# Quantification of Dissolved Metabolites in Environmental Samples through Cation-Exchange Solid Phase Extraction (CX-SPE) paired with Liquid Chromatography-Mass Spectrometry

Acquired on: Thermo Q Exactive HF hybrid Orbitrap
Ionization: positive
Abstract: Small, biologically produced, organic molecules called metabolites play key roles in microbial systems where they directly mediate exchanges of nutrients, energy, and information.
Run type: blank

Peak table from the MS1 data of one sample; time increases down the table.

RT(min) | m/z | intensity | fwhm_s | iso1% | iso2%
1.19 | 344.228 | 1.5e4 | 10 | - | -
1.21 | 353.936 | 8.6e4 | 77 | - | -
1.21 | 413.987 | 8.3e4 | 76 | - | -
1.21 | 410.374 | 2.3e4 | 29 | - | -
1.21 | 371.327 | 2.2e4 | 20 | - | -
1.21 | 100.040 | 1.6e4 | 8 | - | -
1.21 | 89.060 | 1.6e4 | 16 | - | -
1.21 | 155.081 | 1.4e4 | 8 | - | -
1.23 | 126.077 | 2.9e4 | 13 | - | -
1.23 | 229.199 | 2.7e4 | 80 | - | -
1.23 | 275.103 | 2.6e4 | 28 | - | -
1.23 | 403.233 | 2.3e4 | 55 | - | -
1.23 | 410.183 | 2.1e4 | 20 | - | -
1.23 | 217.089 | 2.0e4 | 20 | - | -
1.23 | 245.078 | 1.8e4 | 15 | - | -
1.23 | 344.298 | 1.7e4 | 9 | - | -
1.23 | 215.103 | 1.5e4 | 12 | - | -
1.23 | 406.189 | 1.4e4 | 12 | - | -
1.26 | 371.092 | 3.3e4 | 46 | - | -
1.26 | 126.086 | 3.3e4 | 80 | - | -
1.26 | 181.108 | 1.5e4 | 9 | - | -
1.27 | 132.056 | 2.4e4 | 59 | - | -
1.27 | 82.945 | 1.9e4 | 47 | - | -
1.27 | 335.978 | 1.8e4 | 31 | - | -
1.27 | 212.164 | 1.7e4 | 22 | - | -
1.27 | 153.066 | 1.7e4 | 9 | - | -
1.27 | 504.125 | 1.6e4 | 9 | - | -
1.29 | 474.144 | 3.0e4 | 44 | - | -
1.29 | 505.120 | 2.9e4 | 62 | - | -
1.29 | 227.183 | 2.0e4 | 20 | - | -
1.29 | 299.160 | 1.9e4 | 13 | - | -
1.29 | 149.060 | 1.9e4 | 6 | - | -
1.29 | 104.107 | 1.9e4 | 11 | - | -
1.29 | 82.049 | 1.8e4 | 7 | - | -
1.29 | 182.190 | 1.7e4 | 21 | - | -
1.29 | 388.210 | 1.7e4 | 12 | - | -
1.29 | 384.978 | 1.6e4 | 11 | - | -
1.29 | 245.194 | 1.6e4 | 10 | - | -
1.29 | 198.112 | 1.6e4 | 10 | - | -
1.29 | 370.233 | 1.5e4 | 11 | - | -
1.29 | 273.253 | 1.4e4 | 7 | - | -
1.30 | 678.995 | 2.7e4 | 56 | - | -
1.30 | 252.048 | 2.6e4 | 82 | - | -
1.30 | 281.149 | 2.1e4 | 29 | - | -
1.30 | 261.160 | 2.0e4 | 10 | - | -
1.32 | 163.086 | 2.0e4 | 16 | - | -
1.32 | 226.211 | 1.8e4 | 20 | - | -
1.32 | 82.053 | 1.7e4 | 9 | - | -
1.34 | 251.985 | 2.2e4 | 9 | - | -
1.34 | 318.300 | 2.0e4 | 25 | - | -
1.34 | 217.107 | 2.0e4 | 12 | - | -
1.35 | 456.027 | 8.3e4 | 75 | - | -
1.35 | 126.077 | 3.7e4 | 68 | - | -
1.35 | 195.113 | 2.4e4 | 29 | - | -
1.35 | 213.160 | 2.2e4 | 41 | - | -
1.35 | 717.127 | 2.2e4 | 21 | - | -
1.35 | 156.102 | 2.2e4 | 34 | - | -
1.35 | 100.051 | 2.2e4 | 10 | - | -
1.35 | 382.201 | 2.0e4 | 41 | - | -
1.35 | 319.054 | 1.9e4 | 10 | - | -
1.37 | 663.453 | 4.1e4 | 11 | 56 | -
1.37 | 143.154 | 1.4e4 | 9 | - | -
1.38 | 721.507 | 1.2e5 | 9 | 61 | -
1.38 | 554.176 | 5.1e4 | 7 | 46 | -
1.38 | 628.194 | 4.6e4 | 6 | - | -
1.38 | 449.337 | 4.3e4 | 23 | - | -
1.38 | 702.213 | 3.7e4 | 6 | - | -
1.38 | 629.196 | 3.2e4 | 5 | - | -
1.38 | 371.102 | 2.9e4 | 4 | - | -
1.38 | 399.972 | 2.6e4 | 72 | - | -
1.38 | 485.431 | 2.6e4 | 5 | - | -
1.38 | 709.515 | 2.5e4 | 8 | - | -
1.38 | 463.131 | 2.1e4 | 5 | - | -
1.38 | 444.406 | 1.7e4 | 5 | - | -
1.38 | 352.259 | 1.5e4 | 9 | - | -
1.38 | 199.049 | 1.4e4 | 9 | - | -
1.40 | 162.009 | 9.9e4 | 83 | - | -
1.40 | 680.480 | 5.5e4 | 11 | 49 | -
1.40 | 440.153 | 5.2e4 | 9 | - | -
1.40 | 370.962 | 4.9e4 | 83 | - | -
1.40 | 480.157 | 3.3e4 | 5 | - | -
1.40 | 536.165 | 3.2e4 | 14 | - | -
1.40 | 356.131 | 2.8e4 | 8 | - | -
1.40 | 610.184 | 2.8e4 | 7 | - | -
1.40 | 389.112 | 2.6e4 | 6 | - | -
1.40 | 410.183 | 2.3e4 | 8 | - | -
1.40 | 170.117 | 2.2e4 | 12 | - | -
1.40 | 297.082 | 2.1e4 | 5 | - | -
1.40 | 145.097 | 2.0e4 | 12 | - | -
1.40 | 154.086 | 1.7e4 | 7 | - | -
1.41 | 431.013 | 8.0e4 | 74 | - | -
1.41 | 223.063 | 3.4e4 | 8 | - | -
1.41 | 251.054 | 2.7e4 | 66 | - | -
1.41 | 316.175 | 2.1e4 | 19 | - | -
1.41 | 226.108 | 1.9e4 | 9 | - | -
1.41 | 170.129 | 1.7e4 | 7 | - | -
1.43 | 224.100 | 2.7e4 | 26 | - | -
1.43 | 179.064 | 2.1e4 | 42 | - | -
1.45 | 319.139 | 2.4e4 | 6 | - | -
1.46 | 386.153 | 7.4e4 | 7 | - | -
1.46 | 416.215 | 5.5e4 | 31 | - | -
1.46 | 294.217 | 3.6e4 | 6 | - | -
1.46 | 345.180 | 2.3e4 | 8 | - | -
1.46 | 150.112 | 2.1e4 | 28 | - | -
1.46 | 388.211 | 1.7e4 | 6 | - | -
1.48 | 341.186 | 7.7e4 | 7 | - | -
1.48 | 112.062 | 5.4e4 | 6 | - | -
1.48 | 364.196 | 2.7e4 | 6 | - | -
1.49 | 237.148 | 1.3e5 | 9 | - | -
1.49 | 269.175 | 5.3e4 | 8 | - | -
1.49 | 314.232 | 2.8e4 | 6 | - | -
1.49 | 305.114 | 2.7e4 | 6 | - | -
1.49 | 422.142 | 2.7e4 | 7 | - | -
1.49 | 613.245 | 2.3e4 | 43 | - | -
1.49 | 328.223 | 2.0e4 | 5 | - | -
1.51 | 251.164 | 4.2e4 | 19 | - | -
1.51 | 283.165 | 2.7e4 | 6 | - | -
1.51 | 227.102 | 2.4e4 | 6 | - | -
1.51 | 322.186 | 2.4e4 | 7 | - | -
1.51 | 102.055 | 2.3e4 | 20 | - | -
1.51 | 316.212 | 2.3e4 | 7 | - | -
1.51 | 163.123 | 1.6e4 | 15 | - | -
1.52 | 284.222 | 3.9e4 | 8 | - | -
1.54 | 151.148 | 4.3e4 | 7 | - | -
1.54 | 292.223 | 2.8e4 | 11 | - | -
1.54 | 506.039 | 2.5e4 | 81 | - | -
1.54 | 253.180 | 2.3e4 | 11 | - | -
1.56 | 277.141 | 6.7e4 | 7 | - | -
1.56 | 256.190 | 6.5e4 | 15 | - | -
1.56 | 433.241 | 4.7e4 | 20 | - | -
1.56 | 286.201 | 3.9e4 | 25 | - | -
1.56 | 219.102 | 3.3e4 | 9 | - | -
1.56 | 234.170 | 3.2e4 | 10 | - | -
1.56 | 250.165 | 2.9e4 | 6 | - | -
1.56 | 228.105 | 2.8e4 | 7 | - | -
1.56 | 578.274 | 2.7e4 | 22 | - | -
1.56 | 249.206 | 2.2e4 | 6 | - | -
1.57 | 446.167 | 8.1e4 | 97 | - | -
1.57 | 269.153 | 6.0e4 | 11 | - | -
1.57 | 221.154 | 4.9e4 | 14 | - | -
1.57 | 119.086 | 4.6e4 | 32 | - | -
1.57 | 331.142 | 4.2e4 | 9 | - | -
1.57 | 205.144 | 3.9e4 | 9 | - | -
1.57 | 193.159 | 3.7e4 | 16 | - | -
1.57 | 267.195 | 2.9e4 | 9 | - | -
1.57 | 280.176 | 2.8e4 | 7 | - | -
1.57 | 261.148 | 2.7e4 | 5 | - | -
1.57 | 269.117 | 2.6e4 | 6 | - | -
1.57 | 279.159 | 2.4e4 | 32 | - | -
1.59 | 273.088 | 8.3e4 | 9 | - | -
1.59 | 247.165 | 6.0e4 | 14 | - | -
1.59 | 239.110 | 5.4e4 | 9 | - | -
1.59 | 324.238 | 5.3e4 | 10 | - | -
1.59 | 293.195 | 4.7e4 | 11 | - | -
1.59 | 116.071 | 4.7e4 | 15 | - | -
1.59 | 137.096 | 4.4e4 | 31 | - | -
1.59 | 171.138 | 3.8e4 | 9 | - | -
1.59 | 247.133 | 3.6e4 | 17 | - | -
1.59 | 93.034 | 3.4e4 | 43 | - | -
1.59 | 199.133 | 3.1e4 | 6 | - | -
1.59 | 249.148 | 3.0e4 | 5 | - | -
1.59 | 233.117 | 2.8e4 | 11 | - | -
1.59 | 173.132 | 2.5e4 | 8 | - | -
1.59 | 244.177 | 2.3e4 | 8 | - | -
1.59 | 366.210 | 2.3e4 | 7 | - | -
1.60 | 157.122 | 7.0e4 | 8 | - | -
1.60 | 217.089 | 5.4e4 | 8 | - | -
1.60 | 484.057 | 4.9e4 | 34 | - | -
1.60 | 197.154 | 4.0e4 | 10 | - | -
1.60 | 185.153 | 3.9e4 | 7 | - | -
1.60 | 438.179 | 3.5e4 | 43 | - | -
1.60 | 216.159 | 3.3e4 | 13 | - | -
1.60 | 208.170 | 3.1e4 | 29 | - | -
1.60 | 223.169 | 3.0e4 | 13 | - | -
1.60 | 179.143 | 2.9e4 | 8 | - | -
1.60 | 695.145 | 2.8e4 | 8 | - | -
1.60 | 135.080 | 2.5e4 | 6 | - | -
1.60 | 211.297 | 2.3e4 | 20 | - | -
1.62 | 235.154 | 1.0e5 | 10 | - | -
1.62 | 91.042 | 4.3e4 | 18 | - | -
1.62 | 261.110 | 4.1e4 | 11 | - | -
1.62 | 258.206 | 3.5e4 | 6 | - | -
1.62 | 213.148 | 2.8e4 | 9 | - | -
1.63 | 127.016 | 1.0e5 | 8 | - | -
1.63 | 87.045 | 5.5e4 | 18 | - | -
1.63 | 211.169 | 4.3e4 | 11 | - | -
1.63 | 207.138 | 3.3e4 | 13 | - | -
1.65 | 172.169 | 1.1e5 | 11 | - | -
1.65 | 326.253 | 1.1e5 | 13 | - | -
1.65 | 181.122 | 9.3e4 | 12 | - | -
1.65 | 191.164 | 8.4e4 | 10 | - | -
1.65 | 246.170 | 8.0e4 | 16 | - | -
1.65 | 225.148 | 7.2e4 | 12 | - | -
1.65 | 284.186 | 6.8e4 | 17 | - | -
1.65 | 139.112 | 5.3e4 | 11 | - | -
1.65 | 121.101 | 5.2e4 | 22 | - | -
1.65 | 241.131 | 5.2e4 | 10 | - | -
1.65 | 77.039 | 3.4e4 | 12 | - | -
1.65 | 217.122 | 3.4e4 | 8 | - | -
1.65 | 193.122 | 3.2e4 | 14 | - | -
1.65 | 229.143 | 3.0e4 | 6 | - | -
1.65 | 445.666 | 2.9e4 | 13 | - | -
1.65 | 294.227 | 2.9e4 | 7 | - | -
1.65 | 391.189 | 2.5e4 | 90 | - | -
1.66 | 371.194 | 8.8e4 | 10 | - | -
1.66 | 252.217 | 8.0e4 | 8 | - | -
1.66 | 221.138 | 7.4e4 | 8 | - | -
1.66 | 259.147 | 7.2e4 | 17 | - | -
1.66 | 171.102 | 7.0e4 | 9 | - | -
1.66 | 202.144 | 6.1e4 | 12 | - | -
1.66 | 238.165 | 5.9e4 | 9 | - | -
1.66 | 177.148 | 5.6e4 | 8 | - | -
1.66 | 266.196 | 5.4e4 | 10 | - | -
1.66 | 252.180 | 5.0e4 | 13 | - | -
1.66 | 353.207 | 4.9e4 | 76 | - | -
1.66 | 109.065 | 4.9e4 | 21 | - | -
1.66 | 125.096 | 4.7e4 | 15 | - | -
1.66 | 240.131 | 4.4e4 | 9 | - | -
1.66 | 297.160 | 4.1e4 | 126 | - | -
1.66 | 93.070 | 4.0e4 | 31 | - | -
1.66 | 203.106 | 3.9e4 | 11 | - | -
1.66 | 228.136 | 3.4e4 | 5 | - | -
1.66 | 273.126 | 3.3e4 | 7 | - | -
1.66 | 550.709 | 3.1e4 | 10 | - | -
1.66 | 156.102 | 3.1e4 | 9 | - | -
1.68 | 313.141 | 1.3e5 | 11 | - | -
1.68 | 169.086 | 8.5e4 | 8 | - | -
1.68 | 249.170 | 8.0e4 | 10 | - | -
1.68 | 123.081 | 6.8e4 | 22 | - | -
1.68 | 183.138 | 6.0e4 | 12 | - | -
1.68 | 656.252 | 5.6e4 | 18 | - | -
1.68 | 188.128 | 5.4e4 | 10 | - | -
1.68 | 233.153 | 5.4e4 | 17 | - | -
1.68 | 254.175 | 5.3e4 | 17 | - | -
1.68 | 151.112 | 5.1e4 | 17 | - | -
1.68 | 243.149 | 5.0e4 | 117 | - | -
1.68 | 155.070 | 5.0e4 | 8 | - | -
1.68 | 111.044 | 4.6e4 | 11 | - | -
1.68 | 280.212 | 4.5e4 | 10 | - | -
1.68 | 244.154 | 4.5e4 | 48 | - | -
1.68 | 256.154 | 4.2e4 | 16 | - | -
1.68 | 262.144 | 3.9e4 | 64 | - | -
1.68 | 258.170 | 3.9e4 | 15 | - | -
1.68 | 179.035 | 3.8e4 | 18 | - | -
1.68 | 175.133 | 3.6e4 | 15 | - | -
1.68 | 195.102 | 3.6e4 | 12 | - | -
1.68 | 189.113 | 3.4e4 | 93 | - | -
1.68 | 159.157 | 3.4e4 | 5 | - | -
1.68 | 235.169 | 3.4e4 | 12 | - | -
1.68 | 232.169 | 3.3e4 | 18 | - | -
1.68 | 228.159 | 3.2e4 | 11 | - | -
1.68 | 310.222 | 2.9e4 | 11 | - | -
1.68 | 475.297 | 2.9e4 | 123 | - | -
1.68 | 205.122 | 2.8e4 | 10 | - | -
1.69 | 264.069 | 8.9e4 | 5 | - | -
1.69 | 95.050 | 7.9e4 | 14 | - | -
1.69 | 147.101 | 7.5e4 | 5 | - | -
1.69 | 211.133 | 6.2e4 | 15 | - | -
1.69 | 240.180 | 5.9e4 | 11 | - | -
1.69 | 273.167 | 5.3e4 | 8 | - | -
1.69 | 425.178 | 5.2e4 | 19 | - | -
1.69 | 232.133 | 4.6e4 | 9 | - | -
1.69 | 447.160 | 4.5e4 | 29 | - | -
1.69 | 396.168 | 4.2e4 | 19 | - | -
1.69 | 177.113 | 3.4e4 | 9 | - | -
1.69 | 260.150 | 2.6e4 | 6 | - | -
1.71 | 233.078 | 6.5e4 | 5 | - | -
1.71 | 79.042 | 6.2e4 | 17 | - | -
1.71 | 164.107 | 6.0e4 | 16 | - | -
1.71 | 245.095 | 4.7e4 | 7 | - | -
1.71 | 105.070 | 4.5e4 | 35 | - | -
1.71 | 293.164 | 4.3e4 | 5 | - | -
1.71 | 186.221 | 4.1e4 | 204 | - | -
1.71 | 227.127 | 4.0e4 | 7 | - | -
1.71 | 140.986 | 3.9e4 | 169 | - | -
1.71 | 191.106 | 3.6e4 | 14 | - | -
1.71 | 98.060 | 3.3e4 | 19 | - | -
1.72 | 365.207 | 1.2e5 | 129 | - | -
1.72 | 292.035 | 1.1e5 | 110 | - | -
1.72 | 230.175 | 9.6e4 | 10 | - | -
1.72 | 339.621 | 8.6e4 | 23 | - | -
1.72 | 169.122 | 8.0e4 | 10 | - | -
1.72 | 208.154 | 8.0e4 | 9 | - | -
1.72 | 170.027 | 6.6e4 | 19 | - | -
1.72 | 186.149 | 6.5e4 | 12 | - | -
1.72 | 165.091 | 6.1e4 | 18 | - | -
1.72 | 284.206 | 5.7e4 | 8 | - | -
1.72 | 288.289 | 5.5e4 | 130 | - | -
1.72 | 268.212 | 5.3e4 | 13 | - | -
1.72 | 173.165 | 4.1e4 | 8 | - | -
1.72 | 318.170 | 3.9e4 | 64 | - | -
1.72 | 262.165 | 3.9e4 | 12 | - | -
1.72 | 181.086 | 3.9e4 | 11 | - | -
1.72 | 133.101 | 3.8e4 | 17 | - | -
1.72 | 280.121 | 3.7e4 | 58 | - | -
1.72 | 220.169 | 3.7e4 | 10 | - | -
1.72 | 258.053 | 3.1e4 | 13 | - | -
1.72 | 167.093 | 2.6e4 | 9 | - | -
1.74 | 226.144 | 1.0e5 | 19 | - | -
1.74 | 210.058 | 1.0e5 | 15 | - | -
1.74 | 204.102 | 9.8e4 | 12 | - | -
1.74 | 188.107 | 9.3e4 | 15 | - | -
1.74 | 209.154 | 9.0e4 | 21 | - | -
1.74 | 405.199 | 8.8e4 | 89 | - | -
1.74 | 503.123 | 7.8e4 | 28 | - | -
1.74 | 222.149 | 4.8e4 | 17 | - | -
1.74 | 283.249 | 4.7e4 | 12 | - | -
1.74 | 281.196 | 4.6e4 | 13 | - | -
1.74 | 290.232 | 4.3e4 | 6 | - | -
1.74 | 505.120 | 4.2e4 | 19 | - | -
1.74 | 214.143 | 4.1e4 | 28 | - | -
1.74 | 113.060 | 3.7e4 | 23 | - | -
1.74 | 178.058 | 2.9e4 | 6 | - | -
1.75 | 107.086 | 6.5e4 | 17 | - | -
1.75 | 123.117 | 5.7e4 | 17 | - | -
1.75 | 170.154 | 4.4e4 | 17 | - | -
1.75 | 236.186 | 4.3e4 | 5 | - | -
1.75 | 192.102 | 3.7e4 | 12 | - | -
1.77 | 172.146 | 1.2e5 | 9 | - | -
1.77 | 91.055 | 1.2e5 | 41 | - | -
1.77 | 131.107 | 9.8e4 | 17 | - | -
1.77 | 241.227 | 9.7e4 | 11 | - | -
1.77 | 150.091 | 8.5e4 | 10 | - | -
1.77 | 168.138 | 7.9e4 | 19 | - | -
1.77 | 492.323 | 7.8e4 | 38 | - | -
1.77 | 366.311 | 7.2e4 | 7 | - | -
1.77 | 97.065 | 7.1e4 | 29 | - | -
1.77 | 266.173 | 7.0e4 | 8 | - | -
1.77 | 227.164 | 6.7e4 | 14 | - | -
1.77 | 200.092 | 6.4e4 | 5 | - | -
1.77 | 124.112 | 4.2e4 | 31 | - | -
1.77 | 189.091 | 4.0e4 | 18 | - | -
1.77 | 177.127 | 4.0e4 | 10 | - | -
1.77 | 140.070 | 3.7e4 | 6 | - | -
1.77 | 169.133 | 3.4e4 | 5 | - | -
1.79 | 289.248 | 1.2e5 | 7 | - | -
1.79 | 391.332 | 9.4e4 | 8 | - | -
1.79 | 106.053 | 9.3e4 | 514 | - | -
1.79 | 155.106 | 8.1e4 | 12 | - | -
1.79 | 190.122 | 7.3e4 | 11 | - | -
1.79 | 210.091 | 6.8e4 | 19 | - | -
1.79 | 354.311 | 5.1e4 | 5 | - | -
1.79 | 218.139 | 4.8e4 | 8 | - | -
1.79 | 275.142 | 4.3e4 | 6 | - | -
1.79 | 220.133 | 4.0e4 | 7 | - | -
1.79 | 275.277 | 3.6e4 | 423 | - | -
1.79 | 178.086 | 3.5e4 | 20 | - | -
1.79 | 175.075 | 3.4e4 | 11 | - | -
1.80 | 156.138 | 1.1e5 | 17 | - | -
1.80 | 476.306 | 1.1e5 | 12 | - | -
1.80 | 176.107 | 9.7e4 | 13 | - | -
1.80 | 95.086 | 9.3e4 | 27 | - | -
1.80 | 166.144 | 7.5e4 | 6 | - | -
1.80 | 678.995 | 5.7e4 | 10 | - | -
1.80 | 154.123 | 5.6e4 | 26 | - | -
1.80 | 111.081 | 5.2e4 | 24 | - | -
1.80 | 245.149 | 4.7e4 | 7 | - | -
1.80 | 227.621 | 4.6e4 | 10 | - | -
1.80 | 137.107 | 4.5e4 | 24 | - | -
1.80 | 208.170 | 4.4e4 | 13 | - | -
1.80 | 210.149 | 4.4e4 | 12 | - | -
1.80 | 81.070 | 4.3e4 | 24 | - | -
1.80 | 158.081 | 3.8e4 | 7 | - | -
1.80 | 232.155 | 3.3e4 | 7 | - | -
1.80 | 182.081 | 3.1e4 | 9 | - | -
1.80 | 100.087 | 2.9e4 | 6 | - | -
1.80 | 208.097 | 2.5e4 | 5 | - | -
1.80 | 663.453 | 2.5e4 | 9 | - | -
1.82 | 215.052 | 9.6e4 | 8 | - | -
1.82 | 209.138 | 8.1e4 | 7 | - | -
1.82 | 221.074 | 7.9e4 | 9 | - | -
1.82 | 187.075 | 6.0e4 | 9 | - | -
1.82 | 251.991 | 6.0e4 | 36 | - | -
1.82 | 371.228 | 5.7e4 | 11 | - | -
1.82 | 229.227 | 4.8e4 | 8 | - | -
1.82 | 161.096 | 4.3e4 | 30 | - | -
1.82 | 141.091 | 4.3e4 | 22 | - | -
1.82 | 153.102 | 4.1e4 | 41 | - | -
1.82 | 230.186 | 4.1e4 | 6 | - | -
1.82 | 722.509 | 4.0e4 | 186 | - | -
1.82 | 268.154 | 4.0e4 | 33 | - | -
1.82 | 224.149 | 3.8e4 | 5 | - | -
1.82 | 259.165 | 3.8e4 | 4 | - | -
1.82 | 267.180 | 3.6e4 | 11 | - | -
1.82 | 159.102 | 3.4e4 | 5 | - | -
1.82 | 371.092 | 2.8e4 | 5 | - | -
1.83 | 215.125 | 7.5e4 | 7 | - | -
1.83 | 384.222 | 7.5e4 | 126 | - | -
1.83 | 196.118 | 7.1e4 | 5 | - | -
1.83 | 183.524 | 6.2e4 | 11 | - | -
1.83 | 184.818 | 6.1e4 | 9 | - | -
1.83 | 179.092 | 5.9e4 | 5 | - | -
1.83 | 200.070 | 5.4e4 | 9 | - | -
1.83 | 158.096 | 4.7e4 | 21 | - | -
1.83 | 215.102 | 2.5e4 | 7 | - | -
1.85 | 136.076 | 1.1e5 | 9 | - | -
1.85 | 165.102 | 7.4e4 | 34 | - | -
1.85 | 251.196 | 4.7e4 | 5 | - | -
1.85 | 708.510 | 3.9e4 | 12 | - | -
1.85 | 180.138 | 3.3e4 | 7 | - | -
